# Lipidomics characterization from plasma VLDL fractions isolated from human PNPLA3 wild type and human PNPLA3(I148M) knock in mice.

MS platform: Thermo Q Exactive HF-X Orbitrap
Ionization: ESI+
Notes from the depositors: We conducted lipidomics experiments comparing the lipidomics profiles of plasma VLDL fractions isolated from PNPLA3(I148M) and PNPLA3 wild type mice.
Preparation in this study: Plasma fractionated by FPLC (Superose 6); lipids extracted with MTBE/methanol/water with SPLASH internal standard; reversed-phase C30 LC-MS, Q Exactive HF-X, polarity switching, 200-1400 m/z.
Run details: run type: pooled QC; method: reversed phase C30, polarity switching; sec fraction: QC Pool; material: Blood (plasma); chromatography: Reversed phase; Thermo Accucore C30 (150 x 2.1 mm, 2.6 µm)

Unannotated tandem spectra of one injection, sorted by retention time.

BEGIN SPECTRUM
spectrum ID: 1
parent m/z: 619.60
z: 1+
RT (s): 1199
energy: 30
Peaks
65.34 : 0.44;
68.01 : 0.43;
70.87 : 0.47;
77.23 : 0.47;
92.63 : 0.42;
142.76 : 0.43;
170.47 : 0.42;
220.12 : 0.53;
224.28 : 1.00;
530.54 : 0.45
END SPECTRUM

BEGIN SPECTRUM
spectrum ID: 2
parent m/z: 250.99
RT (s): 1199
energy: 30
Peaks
61.63 : 0.41;
65.90 : 0.41;
68.74 : 0.48;
71.68 : 0.45;
74.77 : 0.43;
123.56 : 0.47;
171.40 : 0.48;
224.26 : 0.91;
224.28 : 1.00;
241.86 : 0.47
END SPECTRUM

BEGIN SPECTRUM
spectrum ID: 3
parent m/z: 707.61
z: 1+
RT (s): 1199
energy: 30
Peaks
70.94 : 0.62;
73.76 : 0.63;
73.77 : 0.62;
97.41 : 0.61;
121.23 : 0.64;
161.72 : 0.63;
224.23 : 0.92;
224.24 : 1.00;
350.26 : 0.59;
697.34 : 0.65
END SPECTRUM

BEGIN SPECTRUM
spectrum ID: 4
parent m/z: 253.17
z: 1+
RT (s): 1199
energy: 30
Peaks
57.73 : 0.86;
68.33 : 1.00;
70.99 : 0.78;
71.22 : 0.80;
92.77 : 0.89;
104.22 : 0.80;
134.30 : 0.79;
183.18 : 0.84;
190.70 : 0.80;
220.22 : 0.86
END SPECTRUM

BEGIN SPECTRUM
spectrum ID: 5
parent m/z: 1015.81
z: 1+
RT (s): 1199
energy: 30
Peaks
70.99 : 0.60;
83.34 : 0.47;
85.32 : 0.50;
120.46 : 0.49;
145.16 : 0.50;
185.15 : 0.56;
301.48 : 1.00;
301.50 : 0.76;
593.67 : 0.47;
730.83 : 0.53
END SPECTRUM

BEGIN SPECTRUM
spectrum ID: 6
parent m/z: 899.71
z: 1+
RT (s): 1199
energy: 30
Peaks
77.12 : 0.91;
82.90 : 0.87;
111.60 : 0.84;
111.83 : 0.87;
225.53 : 1.00;
225.54 : 0.86;
247.36 : 0.77;
433.20 : 0.77;
817.59 : 0.75;
831.99 : 0.81
END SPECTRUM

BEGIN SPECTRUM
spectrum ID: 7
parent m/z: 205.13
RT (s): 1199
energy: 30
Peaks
60.97 : 1.00;
66.03 : 0.98;
96.22 : 0.94;
142.35 : 0.80;
154.92 : 0.85;
189.05 : 0.83
END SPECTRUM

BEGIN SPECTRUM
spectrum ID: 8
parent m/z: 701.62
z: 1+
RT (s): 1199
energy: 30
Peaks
51.84 : 0.31;
68.29 : 0.48;
92.73 : 0.32;
92.73 : 0.33;
113.43 : 0.32;
134.32 : 0.30;
222.97 : 1.00;
301.48 : 0.36;
330.54 : 0.32;
452.14 : 0.29
END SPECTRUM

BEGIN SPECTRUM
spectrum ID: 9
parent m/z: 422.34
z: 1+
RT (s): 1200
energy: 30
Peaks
68.77 : 0.34;
71.63 : 0.42;
118.98 : 0.37;
152.27 : 0.35;
221.80 : 1.00;
221.82 : 0.91;
269.51 : 0.38;
301.48 : 0.39;
339.68 : 0.33;
393.34 : 0.34
END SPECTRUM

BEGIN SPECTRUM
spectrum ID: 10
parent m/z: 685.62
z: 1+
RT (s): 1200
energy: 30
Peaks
65.38 : 0.52;
68.11 : 0.56;
77.28 : 0.56;
114.39 : 0.57;
224.84 : 0.68;
224.85 : 1.00;
281.58 : 0.65;
283.50 : 0.54;
287.80 : 0.51;
499.63 : 0.51
END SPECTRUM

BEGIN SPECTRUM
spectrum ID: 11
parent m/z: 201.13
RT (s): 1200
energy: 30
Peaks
60.55 : 0.95;
65.41 : 0.88;
71.03 : 0.93;
73.92 : 0.98;
129.35 : 1.00;
153.28 : 0.92;
181.30 : 0.87;
186.28 : 0.91;
197.03 : 0.96;
198.61 : 0.99
END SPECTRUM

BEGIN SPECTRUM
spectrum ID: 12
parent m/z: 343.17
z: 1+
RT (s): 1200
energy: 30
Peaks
62.79 : 0.40;
65.35 : 0.44;
67.98 : 0.47;
70.91 : 0.41;
96.55 : 0.40;
154.41 : 0.37;
196.36 : 0.39;
224.98 : 1.00;
254.58 : 0.36;
272.62 : 0.35
END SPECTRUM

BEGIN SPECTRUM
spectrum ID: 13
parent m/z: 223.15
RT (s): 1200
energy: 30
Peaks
54.87 : 0.82;
55.88 : 0.82;
57.71 : 0.84;
63.34 : 0.85;
63.43 : 1.00;
68.50 : 0.83;
71.60 : 0.81;
74.57 : 0.80;
87.61 : 0.81;
160.67 : 0.83
END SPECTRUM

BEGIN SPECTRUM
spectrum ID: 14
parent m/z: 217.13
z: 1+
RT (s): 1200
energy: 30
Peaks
51.77 : 0.90;
56.99 : 0.83;
57.34 : 0.90;
62.60 : 0.98;
63.05 : 0.98;
65.60 : 1.00;
68.35 : 0.86;
74.27 : 0.90;
77.54 : 0.87;
180.23 : 0.87
END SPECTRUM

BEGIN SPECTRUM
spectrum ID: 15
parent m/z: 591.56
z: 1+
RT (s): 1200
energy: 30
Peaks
62.76 : 0.42;
65.35 : 0.41;
65.43 : 0.39;
77.31 : 0.38;
80.75 : 0.40;
92.70 : 0.42;
102.10 : 0.42;
103.97 : 0.38;
301.49 : 1.00;
312.70 : 0.41
END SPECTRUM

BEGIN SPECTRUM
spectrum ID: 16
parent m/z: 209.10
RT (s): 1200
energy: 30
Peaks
62.97 : 0.67;
68.04 : 0.75;
68.06 : 0.82;
68.06 : 1.00;
71.00 : 0.82;
75.76 : 0.71;
79.69 : 0.75;
84.63 : 0.73;
97.19 : 0.75;
173.83 : 0.71
END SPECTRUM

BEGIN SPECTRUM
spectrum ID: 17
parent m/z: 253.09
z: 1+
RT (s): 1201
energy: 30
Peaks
62.94 : 0.89;
68.04 : 0.92;
68.18 : 0.97;
70.99 : 0.92;
77.24 : 0.93;
82.41 : 0.94;
179.62 : 0.86;
196.16 : 0.93;
214.00 : 1.00;
241.11 : 0.96
END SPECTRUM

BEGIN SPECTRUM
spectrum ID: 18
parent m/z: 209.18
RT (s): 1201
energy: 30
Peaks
58.70 : 0.98;
63.48 : 0.85;
65.96 : 0.97;
65.97 : 1.00;
65.97 : 0.87;
71.57 : 0.95;
74.66 : 0.88;
78.43 : 0.90;
138.20 : 0.85;
139.17 : 0.94
END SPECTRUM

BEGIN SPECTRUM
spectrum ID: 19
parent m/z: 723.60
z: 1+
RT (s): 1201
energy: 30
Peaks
54.73 : 0.25;
68.20 : 0.25;
80.98 : 0.23;
102.09 : 0.24;
150.96 : 0.24;
180.61 : 0.23;
222.75 : 1.00;
293.78 : 0.24;
301.48 : 0.29;
514.95 : 0.26
END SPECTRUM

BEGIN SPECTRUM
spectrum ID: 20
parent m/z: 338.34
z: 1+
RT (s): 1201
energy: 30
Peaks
58.42 : 0.36;
62.54 : 0.35;
62.87 : 0.36;
68.12 : 0.40;
96.38 : 0.37;
99.43 : 0.36;
131.13 : 0.41;
219.36 : 0.38;
224.93 : 1.00;
251.84 : 0.37
END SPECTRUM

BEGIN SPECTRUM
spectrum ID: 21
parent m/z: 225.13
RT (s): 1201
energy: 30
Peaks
62.90 : 0.13;
66.12 : 0.13;
66.58 : 0.12;
68.24 : 0.18;
77.12 : 0.15;
86.34 : 0.12;
120.55 : 0.12;
135.54 : 0.13;
220.17 : 0.14;
221.10 : 1.00
END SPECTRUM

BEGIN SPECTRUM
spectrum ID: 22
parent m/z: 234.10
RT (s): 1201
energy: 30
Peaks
63.41 : 0.52;
63.48 : 0.56;
71.58 : 0.58;
84.14 : 0.55;
92.40 : 0.59;
120.88 : 0.59;
192.13 : 0.51;
194.18 : 0.57;
224.67 : 0.51;
224.68 : 1.00
END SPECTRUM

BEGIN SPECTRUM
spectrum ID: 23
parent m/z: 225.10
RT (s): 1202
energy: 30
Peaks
68.12 : 0.33;
68.19 : 0.33;
74.02 : 0.41;
77.39 : 0.34;
80.78 : 0.35;
81.65 : 0.34;
82.78 : 0.39;
112.52 : 0.34;
189.57 : 0.37;
224.77 : 1.00
END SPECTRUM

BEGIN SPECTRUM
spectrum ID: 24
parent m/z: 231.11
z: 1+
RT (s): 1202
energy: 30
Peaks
62.91 : 0.29;
80.50 : 0.26;
82.06 : 0.23;
85.00 : 0.23;
88.52 : 0.24;
88.59 : 0.26;
118.47 : 0.24;
133.48 : 0.24;
204.37 : 0.23;
223.14 : 1.00
END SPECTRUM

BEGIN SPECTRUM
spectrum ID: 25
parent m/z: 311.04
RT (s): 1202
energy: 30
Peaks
62.87 : 0.46;
65.39 : 0.55;
68.11 : 0.54;
94.02 : 0.47;
113.77 : 0.47;
133.87 : 0.51;
183.84 : 0.50;
190.84 : 0.48;
224.82 : 1.00;
243.27 : 0.47
END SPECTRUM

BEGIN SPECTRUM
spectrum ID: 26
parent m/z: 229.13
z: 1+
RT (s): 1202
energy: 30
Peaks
50.22 : 0.36;
50.98 : 0.30;
51.41 : 0.31;
51.45 : 0.29;
56.67 : 0.34;
77.08 : 0.33;
84.34 : 0.32;
174.54 : 0.32;
199.11 : 0.35;
225.63 : 1.00
END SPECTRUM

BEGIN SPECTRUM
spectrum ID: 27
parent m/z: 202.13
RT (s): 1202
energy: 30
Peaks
52.21 : 0.89;
63.38 : 0.91;
68.66 : 1.00;
68.67 : 0.85;
70.61 : 0.91;
70.69 : 0.88;
71.55 : 0.85;
71.56 : 1.00;
165.33 : 0.75;
171.53 : 0.80
END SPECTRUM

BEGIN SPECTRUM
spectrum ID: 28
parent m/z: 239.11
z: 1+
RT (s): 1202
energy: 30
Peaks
57.45 : 0.23;
62.94 : 0.26;
63.03 : 0.26;
65.62 : 0.23;
65.63 : 0.27;
90.83 : 0.24;
119.35 : 0.23;
171.03 : 0.25;
187.66 : 0.28;
222.90 : 1.00
END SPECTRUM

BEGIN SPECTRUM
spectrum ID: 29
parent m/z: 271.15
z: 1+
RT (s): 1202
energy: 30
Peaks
61.08 : 0.31;
65.52 : 0.30;
68.24 : 0.29;
70.99 : 0.28;
108.58 : 0.28;
117.27 : 0.28;
119.42 : 0.28;
136.84 : 0.29;
221.55 : 0.84;
221.56 : 1.00
END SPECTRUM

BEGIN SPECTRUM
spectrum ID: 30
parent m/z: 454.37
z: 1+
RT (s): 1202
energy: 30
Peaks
63.52 : 0.35;
66.14 : 0.41;
68.81 : 0.39;
98.59 : 0.37;
135.01 : 0.35;
221.54 : 0.86;
221.55 : 1.00;
286.34 : 0.35;
301.49 : 0.54;
301.99 : 0.36
END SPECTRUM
